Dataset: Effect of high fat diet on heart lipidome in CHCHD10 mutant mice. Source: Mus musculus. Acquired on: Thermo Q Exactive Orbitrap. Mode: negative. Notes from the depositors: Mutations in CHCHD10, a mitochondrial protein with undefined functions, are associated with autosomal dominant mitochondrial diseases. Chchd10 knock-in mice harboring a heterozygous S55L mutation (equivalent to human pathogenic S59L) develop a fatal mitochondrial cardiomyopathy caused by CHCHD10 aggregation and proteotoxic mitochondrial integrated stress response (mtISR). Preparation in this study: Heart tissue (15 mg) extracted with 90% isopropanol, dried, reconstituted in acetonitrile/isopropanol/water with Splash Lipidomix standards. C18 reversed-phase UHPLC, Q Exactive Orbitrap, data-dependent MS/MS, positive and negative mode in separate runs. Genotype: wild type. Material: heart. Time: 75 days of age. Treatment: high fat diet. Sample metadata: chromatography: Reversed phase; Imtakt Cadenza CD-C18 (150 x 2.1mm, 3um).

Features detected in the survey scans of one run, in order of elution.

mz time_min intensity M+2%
806.2633 6.17 8.3e4 -
681.4099 6.17 7.1e4 -
1155.6203 6.17 6.7e4 -
1093.6220 6.17 6.6e4 -
708.2438 6.17 6.5e4 -
754.2482 6.17 6.5e4 -
540.6640 6.17 6.2e4 -
1187.6119 6.17 5.7e4 -
710.2444 6.17 5.4e4 -
806.5016 6.17 5.1e4 -
540.0083 6.17 4.3e4 -
699.3061 6.17 4.1e4 -
687.2798 6.17 3.9e4 -
283.2642 6.17 3.9e4 -
1178.5977 6.17 3.6e4 -
1103.6509 6.19 4.7e5 22
625.3106 6.19 3.1e5 -
670.2890 6.19 3.1e5 -
435.2516 6.19 2.5e5 -
744.2936 6.19 2.0e5 -
1171.6391 6.19 1.6e5 -
738.2770 6.19 1.5e5 -
688.2611 6.19 1.4e5 33
1025.6344 6.19 1.4e5 38
1188.6246 6.19 9.9e4 -
1087.6359 6.19 9.6e4 -
1119.6249 6.19 9.0e4 -
666.2769 6.19 8.9e4 -
834.5332 6.19 8.9e4 -
753.2415 6.19 8.3e4 -
1530.9943 6.19 7.9e4 -
1165.6205 6.19 7.8e4 -
584.3581 6.19 7.7e4 -
541.3768 6.19 5.9e4 -
600.2873 6.19 5.9e4 -
1239.6240 6.19 5.7e4 -
640.2561 6.19 5.4e4 -
727.2647 6.19 4.8e4 -
236.1053 6.19 4.8e4 -
681.2585 6.19 4.7e4 -
1110.6108 6.19 4.5e4 -
376.2523 6.19 4.3e4 -
655.2972 6.19 4.2e4 -
668.2756 6.19 4.0e4 -
552.2943 6.19 3.8e4 -
744.2550 6.19 3.6e4 -
528.3098 6.21 3.0e5 -
325.2747 6.21 2.3e5 -
307.2643 6.21 1.9e5 -
496.3641 6.21 1.3e5 -
760.2668 6.21 9.6e4 -
654.3115 6.21 7.7e4 -
628.3473 6.21 6.7e4 -
820.5172 6.21 5.8e4 -
650.2604 6.21 4.9e4 -
619.3408 6.21 4.8e4 -
755.2658 6.21 4.5e4 -
615.2798 6.21 4.5e4 -
271.0548 6.21 4.2e4 -
777.2575 6.21 3.7e4 -
309.1711 6.21 3.7e4 -
709.2701 6.21 3.7e4 -
638.3683 6.23 7.4e4 -
351.2209 6.23 4.8e4 -
582.3624 6.23 4.5e4 -
354.1899 6.25 5.1e4 -
337.1995 6.25 4.6e4 -
456.3112 6.25 4.5e4 -
269.2122 6.27 4.4e5 -
1068.7230 6.27 4.3e5 23
1136.7100 6.27 1.7e5 -
645.3346 6.27 1.0e5 -
1085.7127 6.27 9.0e4 -
1204.6973 6.27 7.4e4 -
793.3267 6.27 6.3e4 -
1153.6977 6.27 5.8e4 -
710.3389 6.27 4.1e4 -
221.1545 6.27 4.0e4 -
703.3493 6.29 2.3e5 -
721.3213 6.29 1.3e5 -
771.3367 6.29 1.2e5 -
1186.7576 6.29 9.9e4 -
761.3365 6.29 8.5e4 -
589.3743 6.29 8.2e4 -
624.3530 6.29 6.4e4 -
1081.7179 6.29 6.0e4 -
690.0049 6.29 6.0e4 -
794.3425 6.29 5.9e4 -
714.4700 6.29 5.0e4 -
853.5770 6.29 4.7e4 -
867.5916 6.29 4.2e4 -
1159.7408 6.29 4.1e4 -
1230.7154 6.29 4.1e4 -
767.3240 6.29 3.8e4 -
563.3617 6.31 5.3e5 32
709.3655 6.31 4.6e5 6
625.3620 6.31 4.2e5 -
593.3036 6.31 4.1e5 -
484.3315 6.31 2.8e5 -
1169.7701 6.31 2.6e5 16
